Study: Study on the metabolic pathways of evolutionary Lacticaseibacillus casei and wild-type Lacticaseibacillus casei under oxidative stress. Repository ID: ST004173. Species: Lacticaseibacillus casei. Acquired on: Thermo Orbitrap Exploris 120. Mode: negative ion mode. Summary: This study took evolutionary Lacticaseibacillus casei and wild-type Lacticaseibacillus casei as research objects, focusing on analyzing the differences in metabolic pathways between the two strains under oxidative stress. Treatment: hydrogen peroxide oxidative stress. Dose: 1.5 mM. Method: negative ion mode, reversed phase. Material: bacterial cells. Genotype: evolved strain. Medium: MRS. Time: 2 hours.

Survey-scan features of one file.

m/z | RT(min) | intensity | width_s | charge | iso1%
312.026 | 0.62 | 2.2e6 | 2 | - | -
258.039 | 0.62 | 1.7e6 | 2 | - | -
648.003 | 0.62 | 1.4e6 | 2 | - | -
446.047 | 0.62 | 1.2e6 | 2 | - | -
227.066 | 0.62 | 1.1e6 | 9 | - | -
487.178 | 0.62 | 1.0e6 | 2 | - | -
147.043 | 0.62 | 9.0e5 | 1 | - | -
330.070 | 0.62 | 8.5e5 | 1 | - | -
550.026 | 0.63 | 3.6e6 | 2 | - | -
164.039 | 0.63 | 2.4e6 | 3 | - | -
273.049 | 0.63 | 1.6e6 | 2 | - | -
701.191 | 0.63 | 1.3e6 | 4 | - | -
460.063 | 0.63 | 1.2e6 | 2 | - | -
634.056 | 0.63 | 1.2e6 | 3 | - | -
342.000 | 0.63 | 9.7e5 | 2 | - | -
221.030 | 0.63 | 8.9e5 | 2 | - | -
125.024 | 0.63 | 7.1e5 | 2 | - | -
333.059 | 0.63 | 3.5e6 | 3 | - | -
229.012 | 0.63 | 2.7e6 | 4 | - | -
182.013 | 0.63 | 1.8e6 | 3 | - | -
322.055 | 0.63 | 1.4e6 | 2 | - | -
488.162 | 0.63 | 1.2e6 | 3 | - | -
162.049 | 0.63 | 1.0e6 | 17 | - | -
357.104 | 0.63 | 1.0e6 | 2 | - | -
221.984 | 0.63 | 1.0e6 | 1 | - | -
558.039 | 0.63 | 9.5e5 | 2 | - | -
424.069 | 0.64 | 3.3e6 | 2 | - | -
233.078 | 0.64 | 3.2e6 | 3 | - | -
453.101 | 0.64 | 2.7e6 | 3 | - | -
327.094 | 0.64 | 1.7e6 | 3 | - | -
239.077 | 0.64 | 1.6e6 | 3 | - | -
307.045 | 0.64 | 1.5e6 | 4 | - | -
326.092 | 0.64 | 1.3e6 | 2 | - | -
549.167 | 0.64 | 1.3e6 | 4 | - | -
388.148 | 0.64 | 1.1e6 | 3 | - | -
168.991 | 0.64 | 1.0e6 | 4 | - | -
703.933 | 0.64 | 8.8e5 | 1 | - | -
279.048 | 0.64 | 8.6e5 | 1 | - | -
861.169 | 0.64 | 3.5e6 | 3 | 1 | 43
410.002 | 0.64 | 2.6e6 | 2 | - | -
152.996 | 0.64 | 2.6e6 | 4 | - | -
142.975 | 0.64 | 2.6e6 | 5 | - | -
292.044 | 0.64 | 2.4e6 | 2 | - | -
171.007 | 0.64 | 2.2e6 | 4 | - | -
673.160 | 0.64 | 1.8e6 | 2 | - | -
925.244 | 0.64 | 1.6e6 | 3 | - | -
99.009 | 0.64 | 1.4e6 | 10 | - | -
355.064 | 0.64 | 1.4e6 | 4 | - | -
217.016 | 0.64 | 1.3e6 | 4 | - | -
326.989 | 0.64 | 1.3e6 | 4 | - | -
504.053 | 0.64 | 1.3e6 | 1 | - | -
171.041 | 0.64 | 1.3e6 | 2 | - | -
627.939 | 0.64 | 9.5e5 | 3 | - | -
754.186 | 0.64 | 9.5e5 | 2 | - | -
213.007 | 0.64 | 8.4e5 | 4 | - | -
304.044 | 0.64 | 3.7e6 | 2 | - | -
301.044 | 0.64 | 3.2e6 | 2 | - | -
539.139 | 0.64 | 2.9e6 | 4 | - | -
185.022 | 0.64 | 2.6e6 | 3 | - | -
331.054 | 0.64 | 2.1e6 | 4 | - | -
375.115 | 0.64 | 1.9e6 | 4 | - | -
387.072 | 0.64 | 1.9e6 | 4 | - | -
398.099 | 0.64 | 1.9e6 | 2 | - | -
605.956 | 0.64 | 1.9e6 | 2 | - | -
797.092 | 0.64 | 1.8e6 | 3 | - | -
432.103 | 0.64 | 1.7e6 | 2 | - | -
243.039 | 0.64 | 1.6e6 | 2 | - | -
269.088 | 0.64 | 1.6e6 | 4 | - | -
331.088 | 0.64 | 1.6e6 | 3 | - | -
486.125 | 0.64 | 1.6e6 | 3 | - | -
275.044 | 0.64 | 1.4e6 | 2 | - | -
429.103 | 0.64 | 1.3e6 | 3 | - | -
267.072 | 0.64 | 1.0e6 | 4 | - | -
752.120 | 0.64 | 9.4e5 | 2 | - | -
186.041 | 0.64 | 7.3e5 | 2 | - | -
317.110 | 0.64 | 6.9e5 | 5 | - | -
266.968 | 0.64 | 5.8e5 | 4 | - | -
368.088 | 0.65 | 3.7e6 | 2 | - | -
304.034 | 0.65 | 3.6e6 | 3 | - | -
367.105 | 0.65 | 3.5e6 | 3 | - | -
382.104 | 0.65 | 3.3e6 | 2 | - | -
345.104 | 0.65 | 2.5e6 | 3 | - | -
361.099 | 0.65 | 2.4e6 | 3 | - | -
328.035 | 0.65 | 2.4e6 | 3 | - | -
294.928 | 0.65 | 2.2e6 | 3 | - | -
733.016 | 0.65 | 2.0e6 | 2 | - | -
290.100 | 0.65 | 2.0e6 | 3 | - | -
285.019 | 0.65 | 1.9e6 | 3 | - | -
85.029 | 0.65 | 1.6e6 | 10 | - | -
242.044 | 0.65 | 1.5e6 | 3 | - | -
300.049 | 0.65 | 1.5e6 | 4 | - | -
358.066 | 0.65 | 1.3e6 | 3 | - | -
365.120 | 0.65 | 1.3e6 | 6 | - | -
256.013 | 0.65 | 1.1e6 | 4 | - | -
231.028 | 0.65 | 1.1e6 | 5 | - | -
463.098 | 0.65 | 9.1e5 | 2 | - | -
359.120 | 0.65 | 8.9e5 | 6 | - | -
190.072 | 0.65 | 8.5e5 | 4 | - | -
781.201 | 0.65 | 2.8e6 | 1 | - | -
397.080 | 0.65 | 2.7e6 | 2 | - | -
